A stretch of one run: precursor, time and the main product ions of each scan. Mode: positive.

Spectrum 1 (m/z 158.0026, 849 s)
(97.0080,37), (106.9924,21), (125.0025,100)

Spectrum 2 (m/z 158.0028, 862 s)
(97.0080,36), (106.9922,17), (125.0025,100)

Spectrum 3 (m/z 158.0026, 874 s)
(97.0079,34), (106.9923,16), (125.0025,100), (158.0033,3)

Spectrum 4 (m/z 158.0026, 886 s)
(97.0079,33), (106.9922,12), (125.0026,100), (158.0023,3)

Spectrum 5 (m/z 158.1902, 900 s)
(55.9350,8), (57.0708,4), (97.0081,25), (106.9921,15), (125.0024,86), (128.9503,5), (135.9449,4), (146.9607,10), (153.9552,6), (158.1900,100)

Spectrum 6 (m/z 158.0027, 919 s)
(57.0707,5), (95.1257,3), (97.0080,38), (102.9638,3), (106.9924,17), (125.0025,100), (140.0705,3)

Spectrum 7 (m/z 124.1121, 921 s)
(55.9353,19), (60.0368,10), (62.9933,11), (79.0550,23), (83.0609,22), (90.9485,19), (96.0448,14), (108.9592,11), (124.1118,100)

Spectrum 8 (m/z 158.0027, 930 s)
(97.0080,39), (106.9920,14), (125.0025,100)

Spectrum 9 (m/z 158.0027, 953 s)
(52.9481,3), (97.0080,31), (106.9924,14), (125.0025,100)

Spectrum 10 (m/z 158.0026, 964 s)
(97.0079,33), (106.9923,15), (125.0024,100)

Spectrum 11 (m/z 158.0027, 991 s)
(97.0080,30), (106.9921,13), (125.0025,100)

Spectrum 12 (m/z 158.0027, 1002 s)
(78.9977,4), (97.0080,30), (106.9922,16), (125.0025,100)

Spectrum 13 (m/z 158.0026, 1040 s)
(97.0080,36), (106.9924,13), (125.0024,100)

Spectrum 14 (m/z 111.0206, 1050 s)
(55.0550,9), (60.9019,5), (67.0705,6), (69.0709,6), (78.9947,41), (88.0046,46), (97.0100,100), (106.0151,23), (111.0208,81)

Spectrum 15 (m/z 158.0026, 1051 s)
(97.0079,33), (106.9920,16), (125.0024,100)

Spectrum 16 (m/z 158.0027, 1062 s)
(97.0080,35), (106.9923,12), (125.0026,100)

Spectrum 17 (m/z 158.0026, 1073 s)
(97.0079,29), (106.9920,19), (125.0025,100)

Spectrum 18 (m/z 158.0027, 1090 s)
(78.9977,3), (95.9461,3), (97.0081,39), (106.9922,16), (125.0025,100), (149.1658,3)

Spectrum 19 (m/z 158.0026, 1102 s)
(97.0081,30), (106.9921,14), (125.0025,100)

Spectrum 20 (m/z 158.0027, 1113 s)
(74.8985,4), (85.9476,4), (95.0554,3), (97.0079,35), (106.9922,11), (112.0763,3), (116.8686,4), (125.0025,100), (154.8836,3)

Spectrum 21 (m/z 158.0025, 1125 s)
(97.0079,34), (106.9921,20), (125.0025,100)

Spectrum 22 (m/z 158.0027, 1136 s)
(97.0080,39), (106.9920,18), (125.0025,100)

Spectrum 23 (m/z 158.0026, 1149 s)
(59.9383,4), (97.0078,35), (106.9921,17), (125.0024,100), (158.0030,4)

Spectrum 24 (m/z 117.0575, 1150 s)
(50.9667,5), (55.9613,5), (72.0450,9), (97.0080,19), (100.1125,11), (117.0574,100)

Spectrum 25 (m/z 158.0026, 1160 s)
(57.0707,7), (85.1018,4), (97.0081,39), (106.9923,20), (114.1512,3), (125.0024,100)

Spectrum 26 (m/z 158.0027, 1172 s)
(97.0079,39), (106.9921,17), (125.0024,100)

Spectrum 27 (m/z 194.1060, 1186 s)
(58.0661,24), (66.0774,12), (133.9261,22), (135.0437,100), (149.0594,32), (149.9577,12), (167.9680,28), (170.9730,18), (172.1140,13), (188.9239,31)

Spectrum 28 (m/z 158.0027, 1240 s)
(92.0134,3), (97.0080,31), (97.0139,4), (106.9921,15), (125.0026,100), (158.0030,3)

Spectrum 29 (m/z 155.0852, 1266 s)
(67.0549,6), (72.9377,5), (90.9480,10), (95.0493,9), (108.9587,6), (109.1012,12), (113.9640,13), (131.9740,13), (153.0700,9), (155.0851,100)

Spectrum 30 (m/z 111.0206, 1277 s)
(55.0550,6), (68.0503,5), (69.9346,5), (78.9950,24), (78.9993,6), (87.0044,10), (88.0047,48), (97.0099,100), (106.0150,25), (111.0207,40)

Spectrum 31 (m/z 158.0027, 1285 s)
(97.0079,25), (106.9921,17), (125.0025,100), (152.9983,4)

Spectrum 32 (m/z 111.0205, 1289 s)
(55.0551,7), (69.0706,5), (76.9080,4), (78.9952,26), (88.0048,50), (97.0099,100), (106.0044,5), (106.0151,15), (111.0209,37)

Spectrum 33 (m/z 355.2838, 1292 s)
(179.0336,100), (197.0440,38), (235.0961,6), (299.0911,14)

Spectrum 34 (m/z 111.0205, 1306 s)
(55.0551,23), (69.0708,7), (69.9348,7), (78.9950,28), (88.0047,48), (92.0127,4), (97.0100,100), (106.0044,5), (106.0150,22), (111.0209,32)

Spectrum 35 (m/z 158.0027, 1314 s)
(97.0079,31), (106.9922,13), (113.0604,4), (125.0025,100), (151.9679,4)

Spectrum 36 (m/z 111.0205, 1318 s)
(78.9950,25), (83.0495,4), (87.0046,5), (88.0047,51), (92.0097,4), (97.0099,100), (106.0044,6), (106.0149,25), (111.0208,35)

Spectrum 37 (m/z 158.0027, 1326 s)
(61.9094,3), (76.0977,3), (78.0830,3), (97.0078,30), (106.9922,14), (125.0024,100)

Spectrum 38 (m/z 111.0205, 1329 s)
(55.0550,5), (67.0548,3), (69.9342,4), (78.9952,15), (78.9989,4), (88.0047,49), (97.0099,100), (106.0150,15), (111.0209,24)

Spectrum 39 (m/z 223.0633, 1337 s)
(81.9297,9), (91.0581,8), (95.0856,9), (207.0330,16), (223.0633,100)

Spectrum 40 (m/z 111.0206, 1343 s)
(55.0186,3), (55.0552,6), (78.9952,21), (78.9991,6), (88.0047,53), (97.0099,100), (106.0042,5), (106.0151,20), (111.0205,37)

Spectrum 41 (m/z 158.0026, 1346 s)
(71.0863,3), (89.0635,4), (97.0079,40), (106.9922,15), (125.0024,100)

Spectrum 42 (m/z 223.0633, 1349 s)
(65.0308,34), (92.0105,38), (122.9508,34), (170.2088,49), (219.1970,35), (223.0633,100)

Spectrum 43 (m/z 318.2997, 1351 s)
(51.0462,5), (71.0864,8), (91.0549,20), (170.2058,10), (210.0079,7), (226.2173,15), (315.7863,7), (318.3031,100)

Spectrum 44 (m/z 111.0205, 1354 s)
(55.0551,5), (69.0709,4), (78.9950,21), (87.0049,4), (88.0046,49), (96.0095,5), (97.0099,100), (97.8854,4), (106.0149,25), (111.0208,33)

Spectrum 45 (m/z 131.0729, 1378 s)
(67.0913,1), (71.9299,2), (87.0044,2), (88.0047,3), (89.9409,1), (97.0097,3), (107.9507,3), (125.9609,13), (126.0572,2), (131.0728,100)

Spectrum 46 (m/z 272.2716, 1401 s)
(72.0815,3), (184.1774,4), (240.2316,9), (241.2350,100), (255.2505,12)

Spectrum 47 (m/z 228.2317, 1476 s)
(79.1152,6), (101.9115,7), (105.0404,7), (105.0697,7), (170.1964,7), (202.9496,7), (228.2317,100)

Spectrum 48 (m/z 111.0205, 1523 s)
(50.9309,4), (55.0550,5), (78.9950,32), (88.0048,44), (90.0228,5), (90.9289,4), (92.0133,9), (97.0099,100), (106.0148,10), (111.0206,45)

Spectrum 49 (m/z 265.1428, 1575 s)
(77.0130,6), (92.0111,8), (121.8630,7), (163.0750,9), (167.0334,45), (170.2112,7), (191.0691,8), (209.0804,100), (262.7299,8), (265.1428,36)

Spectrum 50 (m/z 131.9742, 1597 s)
(62.9299,42), (86.0970,50), (90.9037,100), (97.0096,13), (99.0034,23), (108.9138,24), (118.0351,14), (121.9663,42), (122.0193,49), (126.9245,25)

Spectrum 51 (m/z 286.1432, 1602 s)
(69.0705,6), (112.0758,8), (135.0436,22), (143.0488,10), (153.9962,6), (171.0444,4), (201.0543,100), (286.1425,60)

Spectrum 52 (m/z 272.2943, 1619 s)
(57.0413,7), (59.9184,6), (86.0969,17), (92.0102,17), (92.0151,8), (107.9119,7), (170.2090,10), (272.2949,100)

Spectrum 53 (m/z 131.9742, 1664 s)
(62.9299,35), (86.0969,45), (90.9037,100), (97.0092,11), (99.0037,15), (100.0248,24), (108.9139,11), (121.9664,39), (122.0195,39), (126.9244,22)

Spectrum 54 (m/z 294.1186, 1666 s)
(57.0708,14), (62.9427,4), (71.0862,14), (99.8562,5), (135.9883,88), (163.9834,21), (181.9934,100), (219.9909,5), (285.9620,5)

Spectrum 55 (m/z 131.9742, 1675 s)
(62.9299,36), (86.0970,67), (90.9037,100), (97.0094,20), (99.0037,19), (100.0248,16), (108.9142,14), (121.9663,43), (122.0195,28), (126.9243,28)

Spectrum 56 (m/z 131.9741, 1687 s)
(62.9299,35), (86.0969,48), (90.9037,100), (97.0096,21), (98.0077,18), (100.0247,16), (108.9141,20), (121.9661,42), (122.0195,24), (126.9242,29)

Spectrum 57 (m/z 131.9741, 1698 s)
(62.9300,29), (86.0970,53), (90.9037,100), (97.0099,36), (98.0075,20), (100.0249,17), (118.0352,17), (121.9663,43), (122.0197,27), (126.9242,28)

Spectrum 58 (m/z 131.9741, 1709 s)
(62.9298,32), (86.0969,43), (90.9036,100), (97.0099,37), (98.0076,24), (100.0247,17), (108.9141,23), (121.9662,31), (122.0193,25), (126.9244,23)

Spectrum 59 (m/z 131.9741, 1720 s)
(62.9299,29), (86.0971,41), (88.0048,14), (90.9037,100), (97.0099,38), (100.0248,13), (108.9138,21), (121.9661,40), (122.0194,25), (126.9243,20)

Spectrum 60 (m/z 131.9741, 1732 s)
(62.9299,29), (86.0969,36), (90.9037,100), (97.0097,32), (98.0075,20), (99.0036,10), (108.9140,20), (121.9663,29), (122.0198,17), (126.9246,24)

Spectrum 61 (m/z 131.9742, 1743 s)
(62.9298,31), (86.0969,30), (88.0048,15), (90.9037,100), (97.0100,32), (98.0076,26), (108.9141,16), (121.9662,40), (122.0193,20), (126.9243,22)

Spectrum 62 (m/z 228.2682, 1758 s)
(52.9495,4), (56.0351,5), (57.0707,23), (70.9454,4), (71.0863,17), (88.0129,6), (170.2079,8), (228.2676,100)

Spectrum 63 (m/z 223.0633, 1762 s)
(93.1160,25), (104.8846,26), (147.0887,25), (157.8710,30), (223.0631,100)

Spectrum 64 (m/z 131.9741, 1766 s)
(62.9298,36), (86.0970,36), (88.0047,15), (90.9037,100), (97.0099,28), (98.0076,22), (108.9141,16), (121.9661,38), (122.0196,22), (126.9242,28)

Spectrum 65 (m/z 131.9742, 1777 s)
(62.9300,28), (86.0970,23), (88.0049,11), (90.9037,100), (97.0101,17), (98.0076,14), (108.9143,17), (121.9661,32), (122.0193,14), (126.9244,25)

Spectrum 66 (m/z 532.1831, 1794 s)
(89.0603,30), (92.0127,12), (207.0542,19), (233.0691,14), (251.0803,16), (391.0345,23), (435.0580,9), (515.5239,8), (525.2879,19), (532.1837,100)

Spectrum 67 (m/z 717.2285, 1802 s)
(89.0603,100), (92.0117,7), (133.0856,38), (177.1123,13), (391.0351,79), (409.0467,9), (435.0604,27), (479.0873,19), (681.0780,5), (717.2263,13)

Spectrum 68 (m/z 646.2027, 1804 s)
(89.0603,93), (92.0115,11), (133.0856,30), (391.0354,100), (409.0448,12), (435.0615,18), (479.0872,14), (540.0637,5), (629.1748,74), (646.1995,10)

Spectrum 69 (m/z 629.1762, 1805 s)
(89.0602,100), (92.0100,11), (133.0857,48), (177.1115,7), (391.0349,80), (435.0607,45), (479.0882,17), (519.3322,6), (523.1196,7), (629.1728,37)

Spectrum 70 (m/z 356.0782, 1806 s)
(139.0513,8), (161.0644,6), (174.0724,6), (179.0335,100), (180.0369,68), (197.0441,40), (198.0475,31), (299.0903,7), (300.0941,27), (356.0783,42)

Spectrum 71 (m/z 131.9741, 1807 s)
(62.9298,23), (86.0969,18), (88.0046,11), (90.9037,100), (97.0099,19), (98.0077,10), (108.9140,18), (121.9664,26), (122.0195,10), (126.9245,22)

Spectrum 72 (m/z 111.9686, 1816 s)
(61.0920,4), (70.9425,35), (88.0048,5), (88.9529,42), (89.0024,38), (97.0099,12), (98.0076,100), (106.9631,28), (107.0128,14), (111.9686,7)

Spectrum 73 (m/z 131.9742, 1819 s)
(62.9299,27), (86.0971,27), (88.0047,19), (90.9038,100), (97.0099,46), (98.0076,21), (100.0247,10), (108.9140,14), (121.9661,28), (126.9243,26)

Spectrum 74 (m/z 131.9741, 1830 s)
(62.9298,29), (86.0970,27), (88.0046,17), (90.9036,100), (97.0098,44), (98.0076,13), (108.9140,17), (121.9661,31), (122.0192,10), (126.9242,23)

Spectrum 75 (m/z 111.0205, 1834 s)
(69.0706,5), (78.9950,9), (87.0043,7), (88.0047,43), (97.0098,100), (106.0149,22), (111.0207,15)

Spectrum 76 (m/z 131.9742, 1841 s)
(62.9298,24), (86.0970,24), (88.0046,11), (90.9038,100), (97.0101,16), (98.0074,11), (108.9141,20), (121.9663,30), (122.0195,10), (126.9243,19)

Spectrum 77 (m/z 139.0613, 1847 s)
(57.9357,23), (69.0455,88), (95.0857,3), (98.9617,4), (111.0667,9), (112.0501,4), (115.9643,30), (116.9721,100), (121.0505,6), (139.0612,97)

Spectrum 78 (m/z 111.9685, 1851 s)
(70.9425,43), (88.9528,54), (89.0024,42), (92.0140,5), (97.0099,13), (98.0076,100), (106.9632,35), (107.0129,19), (111.9688,8)

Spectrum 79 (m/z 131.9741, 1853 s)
(62.9299,32), (86.0970,33), (88.0047,15), (90.9037,100), (97.0100,35), (98.0077,19), (100.0248,11), (108.9141,19), (121.9662,29), (126.9243,27)

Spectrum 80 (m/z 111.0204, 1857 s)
(55.0551,3), (69.0706,4), (78.9949,7), (87.0044,8), (88.0047,49), (97.0098,100), (106.0150,20), (111.0208,12)

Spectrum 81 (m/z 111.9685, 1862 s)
(70.9425,54), (88.9528,59), (89.0024,52), (92.0127,8), (97.0098,5), (98.0077,100), (106.0155,5), (106.9632,44), (107.0128,29), (111.9689,6)

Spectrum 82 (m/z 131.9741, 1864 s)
(62.9299,41), (86.0971,35), (88.0049,24), (89.0025,11), (90.9037,100), (97.0099,55), (98.0075,34), (108.9140,25), (121.9662,41), (126.9246,28)

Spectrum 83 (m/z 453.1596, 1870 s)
(60.0808,7), (103.9206,7), (134.9739,8), (139.8825,7), (178.9998,15), (205.0159,12), (308.3775,7), (347.1879,13), (373.2026,100), (453.1608,17)

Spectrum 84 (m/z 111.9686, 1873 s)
(70.9425,41), (88.9529,52), (89.0023,47), (92.0125,5), (97.0102,6), (98.0076,100), (104.9518,3), (106.9631,32), (107.0128,22), (111.9685,5)

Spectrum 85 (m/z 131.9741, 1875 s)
(62.9298,29), (86.0969,30), (88.0048,13), (90.9037,100), (97.0099,28), (98.0076,17), (100.0247,11), (108.9140,15), (121.9662,41), (126.9242,25)

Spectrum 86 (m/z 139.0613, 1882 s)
(57.9357,24), (69.0455,70), (93.0704,4), (98.9617,5), (111.0668,8), (112.0507,5), (115.9644,26), (116.9721,100), (121.0394,5), (139.0612,82)

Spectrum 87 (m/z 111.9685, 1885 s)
(70.9425,37), (88.0050,7), (88.9529,42), (89.0024,44), (97.0098,11), (98.0076,100), (106.9632,24), (107.0129,18), (111.9686,5)

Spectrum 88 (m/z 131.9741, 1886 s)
(62.9299,28), (86.0970,33), (88.0046,27), (89.0023,9), (90.9037,100), (97.0099,43), (98.0075,23), (108.9141,19), (121.9662,33), (126.9243,27)

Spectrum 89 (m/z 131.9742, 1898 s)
(62.9299,38), (86.0969,35), (88.0046,18), (90.9037,100), (97.0099,28), (98.0077,11), (100.0246,8), (108.9142,19), (121.9661,38), (126.9242,20)

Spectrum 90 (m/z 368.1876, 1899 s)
(237.8127,6), (307.1349,27), (309.1506,61), (325.1446,16), (327.1607,100), (345.1716,7), (353.2625,5)

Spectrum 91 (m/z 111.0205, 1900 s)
(55.0551,3), (78.9950,7), (78.9996,3), (87.0046,7), (88.0046,48), (97.0099,100), (106.0151,20), (111.0206,10)

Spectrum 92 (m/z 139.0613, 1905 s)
(57.9357,27), (69.0455,64), (97.0650,4), (98.9616,3), (111.0667,8), (115.9642,26), (116.9721,100), (121.0397,3), (139.0612,70)

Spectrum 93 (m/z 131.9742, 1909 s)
(62.9299,37), (86.0969,26), (88.0046,19), (90.9037,100), (97.0099,39), (98.0076,17), (100.0248,8), (108.9139,18), (121.9662,44), (126.9241,29)

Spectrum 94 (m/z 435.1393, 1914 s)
(91.0549,14), (189.0360,7), (203.0519,8), (351.0678,7), (369.0830,13), (389.1092,19), (394.1118,11), (407.1176,55), (412.1228,100), (430.1343,54)

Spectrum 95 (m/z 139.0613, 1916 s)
(57.9356,23), (69.0455,63), (98.9617,4), (111.0667,7), (112.0506,5), (115.9642,25), (116.9720,100), (121.0508,3), (139.0612,78)

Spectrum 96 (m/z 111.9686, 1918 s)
(70.9425,41), (79.9974,3), (88.0049,6), (88.9528,46), (89.0024,50), (97.0099,13), (98.0076,100), (106.9632,34), (107.0128,18), (111.9686,7)

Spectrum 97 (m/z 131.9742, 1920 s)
(62.9299,36), (86.0970,23), (88.0048,17), (89.0028,13), (90.9037,100), (97.0099,32), (98.0077,17), (108.9141,16), (121.9662,42), (126.9244,22)

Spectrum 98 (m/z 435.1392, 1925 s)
(91.0548,16), (126.1543,7), (238.2357,7), (331.0943,9), (369.0814,23), (389.1067,15), (394.1150,12), (407.1188,71), (412.1223,100), (430.1339,63)

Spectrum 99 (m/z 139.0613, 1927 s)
(56.9655,3), (57.9357,26), (69.0455,65), (111.0663,8), (112.0508,3), (115.9643,30), (116.9720,100), (121.0508,4), (133.9589,3), (139.0612,82)

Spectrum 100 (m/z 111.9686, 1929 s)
(70.9425,37), (88.9529,37), (89.0024,45), (97.0099,8), (98.0076,100), (106.9632,33), (107.0012,4), (107.0126,20), (111.9685,7)

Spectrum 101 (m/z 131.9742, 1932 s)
(62.9298,35), (86.0969,29), (88.0048,20), (89.0024,11), (90.9037,100), (97.0098,31), (98.0075,22), (108.9140,18), (121.9661,41), (126.9243,21)

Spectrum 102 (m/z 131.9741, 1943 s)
(62.9299,41), (86.0970,29), (88.0047,21), (89.0025,12), (90.9038,100), (97.0099,41), (98.0076,26), (108.9141,21), (121.9661,44), (126.9243,24)

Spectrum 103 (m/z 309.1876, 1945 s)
(58.9128,4), (95.0856,5), (97.0111,19), (111.0264,18), (167.0885,100), (280.1932,5), (309.1888,17)

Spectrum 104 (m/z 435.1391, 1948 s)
(91.0548,12), (269.0992,12), (367.0675,15), (369.0810,26), (387.0929,7), (389.1074,27), (394.1158,9), (407.1183,100), (412.1232,78), (430.1334,37)

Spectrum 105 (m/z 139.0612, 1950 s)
(57.9357,24), (69.0455,53), (111.0667,8), (112.0508,3), (113.9644,3), (115.9641,23), (116.9720,100), (121.0397,3), (139.0612,62)

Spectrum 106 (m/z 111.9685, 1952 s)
(70.9425,36), (88.0048,5), (88.9528,39), (89.0024,56), (97.0098,10), (98.0076,100), (106.9632,35), (107.0127,19), (111.9684,8)

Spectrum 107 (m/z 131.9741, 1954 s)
(62.9299,34), (86.0969,23), (88.0047,19), (90.9037,100), (97.0099,38), (98.0076,16), (106.0150,7), (108.9141,20), (121.9662,36), (126.9245,24)

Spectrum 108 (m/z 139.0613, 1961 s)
(57.9357,25), (69.0455,57), (111.0668,7), (112.0511,4), (113.9639,4), (115.9642,27), (116.9721,100), (121.0508,4), (139.0613,79)

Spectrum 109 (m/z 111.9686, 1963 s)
(70.9425,35), (88.0047,3), (88.9529,41), (89.0024,43), (97.0100,9), (98.0076,100), (106.9632,26), (107.0128,16), (111.9684,5)

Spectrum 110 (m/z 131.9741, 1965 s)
(62.9299,42), (86.0970,28), (88.0047,27), (90.9037,100), (97.0099,56), (98.0076,28), (106.0151,12), (108.9140,19), (121.9661,41), (126.9243,26)

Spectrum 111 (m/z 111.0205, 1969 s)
(78.9950,4), (87.0046,8), (88.0047,51), (96.0097,3), (97.0099,100), (106.0151,22), (111.0208,6)

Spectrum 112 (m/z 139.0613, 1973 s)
(57.9357,21), (69.0455,49), (98.9616,3), (111.0664,6), (112.0507,4), (115.9642,28), (116.9721,100), (139.0612,61)

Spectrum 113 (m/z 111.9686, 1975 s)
(70.9425,32), (88.0048,4), (88.9529,30), (89.0025,47), (97.0100,6), (98.0076,100), (106.9632,20), (107.0128,17), (111.9686,3)

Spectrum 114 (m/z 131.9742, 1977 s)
(62.9299,31), (86.0970,30), (88.0048,29), (89.0025,11), (90.9037,100), (97.0100,35), (98.0075,21), (108.9140,16), (121.9662,40), (126.9245,22)

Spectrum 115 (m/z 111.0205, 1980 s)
(78.9949,4), (87.0046,5), (88.0047,52), (97.0099,100), (106.0150,17), (111.0208,5)

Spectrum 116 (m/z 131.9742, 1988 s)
(62.9299,46), (86.0970,33), (88.0048,32), (89.0023,14), (90.9038,100), (97.0100,48), (98.0077,30), (108.9139,19), (121.9662,59), (126.9243,23)

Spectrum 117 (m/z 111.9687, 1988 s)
(70.9425,28), (88.0047,3), (88.9529,34), (89.0024,43), (97.0101,10), (98.0076,100), (106.0151,3), (106.9631,22), (107.0127,18), (111.9686,7)

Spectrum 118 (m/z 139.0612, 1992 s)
(57.9357,25), (69.0455,50), (98.9617,5), (111.0666,9), (115.9642,27), (116.9721,100), (121.0507,3), (139.0612,58)

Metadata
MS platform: Q Exactive
Method: iterative inclusion list acquisition
Material: sewage sludge
Project: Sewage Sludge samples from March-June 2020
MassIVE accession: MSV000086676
